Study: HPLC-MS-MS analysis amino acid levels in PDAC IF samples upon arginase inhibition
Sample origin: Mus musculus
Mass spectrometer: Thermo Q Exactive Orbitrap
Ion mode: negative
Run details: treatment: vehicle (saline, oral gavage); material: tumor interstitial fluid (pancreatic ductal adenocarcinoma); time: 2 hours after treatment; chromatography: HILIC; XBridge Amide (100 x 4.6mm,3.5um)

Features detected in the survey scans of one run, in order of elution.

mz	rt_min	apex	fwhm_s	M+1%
91.0222	3.23	3.0e5	10	-
149.0097	3.23	2.9e5	12	-
297.0474	3.23	1.9e5	12	-
224.0277	3.23	1.4e5	12	-
473.4002	3.23	1.2e5	10	37
308.1988	3.23	8.3e4	13	-
215.0149	3.23	5.9e4	15	-
266.8886	3.23	5.3e4	7	-
487.3802	3.23	4.0e4	7	-
120.0167	3.23	4.0e4	20	-
298.0469	3.23	3.7e4	9	-
150.0092	3.23	3.1e4	8	-
351.0548	3.23	2.6e4	7	-
186.0773	3.23	2.4e4	23	-
140.9721	3.23	2.3e4	37	-
140.9553	3.23	2.3e4	46	-
146.0459	3.23	2.1e4	15	-
135.8949	3.25	5.2e5	41	7
255.8223	3.25	2.5e5	9	-
257.8193	3.25	2.4e5	7	-
153.8687	3.25	1.8e5	17	-
489.3953	3.25	1.1e5	9	-
261.1861	3.25	1.0e5	12	-
225.0254	3.25	9.5e4	12	-
107.9563	3.25	7.0e4	9	-
403.3587	3.25	5.8e4	6	-
324.1935	3.25	4.3e4	6	-
220.9415	3.25	4.0e4	7	-
317.1763	3.25	3.8e4	6	-
180.0417	3.25	3.2e4	12	-
236.9714	3.25	2.9e4	17	-
226.0610	3.25	2.9e4	9	-
148.9526	3.28	3.1e5	9	-
132.9003	3.28	2.1e5	35	-
162.8426	3.28	1.1e5	10	-
155.8658	3.28	1.0e5	21	-
259.8163	3.28	9.3e4	9	-
265.1627	3.28	7.0e4	6	-
339.2218	3.28	4.8e4	6	-
439.2739	3.28	4.2e4	6	-
